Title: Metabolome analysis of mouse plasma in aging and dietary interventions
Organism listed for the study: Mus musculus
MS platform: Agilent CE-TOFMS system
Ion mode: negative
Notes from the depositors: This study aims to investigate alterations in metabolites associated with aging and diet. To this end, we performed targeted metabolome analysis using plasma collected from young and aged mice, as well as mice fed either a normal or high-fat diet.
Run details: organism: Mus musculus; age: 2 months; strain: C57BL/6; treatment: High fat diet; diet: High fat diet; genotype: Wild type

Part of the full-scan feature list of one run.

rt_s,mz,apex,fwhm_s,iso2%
1553,94.016,3.8e3,65,-
1553,61.682,1.6e3,5,-
1554,120.172,7.5e3,6,-
1554,58.651,3.9e3,5,-
1554,61.477,1.9e3,5,-
1554,194.988,1.9e3,45,-
1554,118.717,1.7e3,5,-
1554,61.504,1.7e3,6,-
1554,106.021,1.7e3,16,-
1554,144.995,1.6e3,25,-
1555,120.306,5.4e3,5,-
1555,144.991,1.4e3,6,-
1556,60.383,4.7e3,6,-
1556,120.913,2.7e3,4,-
1558,118.349,2.0e3,9,-
1558,682.024,1.9e3,42,-
1558,58.531,2.9e3,5,-
1558,60.958,2.4e3,3,-
1559,118.071,1.9e3,5,-
1560,60.292,5.8e3,5,-
1560,58.696,4.1e3,7,-
1560,92.447,1.8e3,9,-
1560,60.184,6.8e3,4,-
1561,60.437,4.5e3,5,-
1561,120.984,2.5e3,11,-
1562,123.993,2.0e3,3,-
1562,59.922,8.1e3,7,-
1562,134.043,2.6e3,84,-
1562,121.483,1.9e3,6,-
1563,58.651,4.0e3,5,-
1563,121.637,1.7e3,5,-
1564,60.717,3.2e3,5,-
1564,59.877,8.8e3,10,-
1564,106.025,1.7e3,9,-
1565,59.954,7.7e3,5,-
1565,120.664,3.4e3,5,-
1565,120.843,2.8e3,5,-
1565,62.028,2.3e3,10,-
1565,178.067,1.4e3,5,-
1566,118.927,1.9e3,5,-
1566,60.166,6.9e3,12,-
1566,92.190,3.9e3,13,-
1566,118.603,1.9e3,11,-
1567,120.600,3.7e3,5,-
1568,61.454,1.8e3,7,-
1568,61.828,1.5e3,5,-
1570,60.333,5.3e3,6,-
1570,123.989,1.8e3,11,-
1570,62.057,1.4e3,7,-
1571,60.473,4.2e3,5,-
1571,118.748,1.8e3,5,-
1571,144.991,1.5e3,11,-
1572,120.280,6.2e3,6,-
1572,58.856,4.3e3,5,-
1572,58.660,4.1e3,8,-
1572,60.944,2.5e3,5,-
1572,118.160,2.1e3,7,-
1572,77.021,1.6e3,9,-
1574,118.603,1.9e3,5,-
1574,92.131,8.0e3,5,-
1574,123.993,1.9e3,15,-
1575,60.116,8.8e3,7,-
1575,60.790,2.8e3,7,-
1576,118.236,2.1e3,5,-
1576,61.737,1.5e3,6,-
1576,61.801,1.5e3,10,-
1576,121.810,1.5e3,5,-
1576,58.883,4.1e3,5,-
1576,118.958,1.8e3,18,-
1577,61.116,3.0e3,7,-
1577,124.039,1.5e3,11,-
1577,696.030,1.4e3,21,-
1578,61.683,1.7e3,13,-
1578,61.090,3.2e3,5,-
1578,92.408,2.1e3,5,-
1578,118.666,1.9e3,5,-
1578,121.778,1.5e3,5,-
1579,60.346,5.2e3,5,-
1579,60.963,2.5e3,6,-
1579,155.004,1.5e3,181,-
1580,58.967,4.8e3,6,-
1580,120.907,2.7e3,12,-
1580,118.844,1.7e3,10,-
1580,60.601,4.0e3,9,-
1580,61.902,1.4e3,9,-
1581,60.718,3.2e3,5,-
1581,121.951,1.3e3,6,-
1582,120.173,8.1e3,23,-
1582,121.233,2.3e3,8,-
1582,118.010,1.9e3,4,-
1582,92.503,1.6e3,6,-
1582,62.066,1.4e3,8,-
1582,60.464,4.3e3,5,-
1582,118.927,1.9e3,10,-
1582,106.021,1.6e3,6,-
1582,137.047,1.5e3,3,-
1584,121.791,1.5e3,5,-
1585,92.132,8.4e3,7,-
1585,119.885,7.9e3,5,-
1585,118.261,2.2e3,7,-
